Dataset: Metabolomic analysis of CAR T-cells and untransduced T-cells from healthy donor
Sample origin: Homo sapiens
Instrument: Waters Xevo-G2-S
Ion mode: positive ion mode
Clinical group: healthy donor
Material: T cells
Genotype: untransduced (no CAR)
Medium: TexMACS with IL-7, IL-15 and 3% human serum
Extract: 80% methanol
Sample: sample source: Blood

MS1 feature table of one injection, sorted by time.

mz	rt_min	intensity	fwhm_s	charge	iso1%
1184.939	18.79	9.6e4	5	1	73
1205.870	18.79	9.6e4	5	1	60
595.448	18.79	5.9e4	4	-	-
1212.972	18.79	4.9e4	4	-	-
611.951	18.79	4.6e4	4	-	-
592.970	18.79	4.5e4	4	-	-
616.002	18.79	4.0e4	4	-	-
1145.866	18.81	1.8e5	6	1	64
1096.878	18.81	1.3e5	5	1	66
592.416	18.81	1.3e5	6	2	51
1140.911	18.81	1.2e5	5	1	61
1161.840	18.81	1.2e5	6	1	60
573.946	18.81	1.0e5	5	-	-
595.961	18.81	1.0e5	5	-	-
728.572	18.81	9.1e4	5	-	-
579.472	18.81	8.4e4	4	2	78
557.461	18.81	8.2e4	6	-	-
570.901	18.81	6.8e4	4	-	-
1124.912	18.81	6.2e4	5	1	58
551.421	18.81	5.8e4	5	-	-
573.435	18.81	5.7e4	4	-	-
1168.941	18.81	5.4e4	4	-	-
589.935	18.81	3.9e4	4	-	-
424.929	18.81	2.8e4	115	-	-
746.598	18.83	2.4e5	7	1	51
1101.835	18.83	2.2e5	5	1	58
1052.852	18.83	1.6e5	5	1	58
1073.781	18.83	1.6e5	5	1	61
1117.810	18.83	1.5e5	5	1	55
225.665	18.83	1.2e5	5	-	-
548.387	18.83	8.3e4	6	2	53
551.930	18.83	8.1e4	5	-	-
1080.879	18.83	7.5e4	5	1	55
529.407	18.83	6.3e4	5	-	-
439.323	18.83	5.9e4	4	-	-
535.441	18.83	5.7e4	4	2	73
461.320	18.83	5.1e4	5	-	-
377.353	18.83	4.6e4	7	-	-
826.656	18.83	4.4e4	11	-	-
840.704	18.83	3.4e4	4	-	-
701.451	18.83	3.3e4	28	-	-
789.505	18.83	2.8e4	13	-	-
241.198	18.84	2.3e5	5	1	16
1008.820	18.84	1.8e5	5	1	64
1029.752	18.84	1.8e5	4	1	53
129.064	18.84	1.6e5	5	-	-
147.076	18.84	1.3e5	5	-	-
338.190	18.84	1.2e5	5	1	24
523.296	18.84	9.4e4	5	-	-
246.180	18.84	9.1e4	5	-	-
1036.851	18.84	8.6e4	6	1	51
529.916	18.84	6.5e4	6	-	-
297.160	18.84	6.5e4	4	-	-
343.162	18.84	5.9e4	9	-	-
513.429	18.84	5.8e4	5	-	-
526.362	18.84	5.6e4	5	-	-
111.052	18.84	5.1e4	5	-	-
671.434	18.84	5.0e4	5	-	-
507.390	18.84	4.0e4	4	-	-
526.872	18.84	3.6e4	4	-	-
657.413	18.84	3.6e4	14	-	-
641.483	18.84	2.9e4	9	-	-
964.792	18.86	2.3e5	5	1	58
493.889	18.86	2.1e5	6	2	49
985.722	18.86	1.6e5	5	1	57
941.694	18.86	1.6e5	5	1	52
948.790	18.86	1.0e5	5	1	48
992.819	18.86	9.3e4	5	1	51
504.357	18.86	6.6e4	6	-	-
569.359	18.86	5.1e4	60	-	-
947.764	18.86	4.6e4	6	-	-
515.391	18.86	3.8e4	10	-	-
920.762	18.88	2.5e5	5	1	57
625.515	18.88	2.2e5	8	-	-
452.339	18.88	1.8e5	5	2	54
897.665	18.88	1.6e5	5	-	-
471.873	18.88	1.5e5	5	2	54
904.758	18.88	1.1e5	4	-	-
449.859	18.88	8.3e4	5	-	-
859.703	18.88	7.0e4	5	-	-
817.714	18.88	6.5e4	9	1	40
903.735	18.88	5.5e4	4	-	-
463.357	18.88	5.2e4	38	-	-
460.328	18.88	3.1e4	30	-	-
575.548	18.88	2.8e4	75	2	52
853.635	18.90	1.4e5	6	1	50
860.727	18.90	9.7e4	4	1	47
815.676	18.90	6.9e4	6	-	-
430.825	18.90	4.9e4	5	-	-
1051.757	18.90	4.9e4	4	-	-
537.375	18.90	4.4e4	4	-	-
1095.786	18.90	3.0e4	4	-	-
744.644	18.91	2.4e5	5	-	-
809.605	18.91	1.3e5	5	-	-
963.697	18.91	8.9e4	5	-	-
772.673	18.91	8.1e4	4	1	44
1007.728	18.91	7.0e4	5	-	-
766.569	18.91	6.0e4	5	-	-
771.649	18.91	5.9e4	4	-	-
798.626	18.91	3.5e4	10	-	-
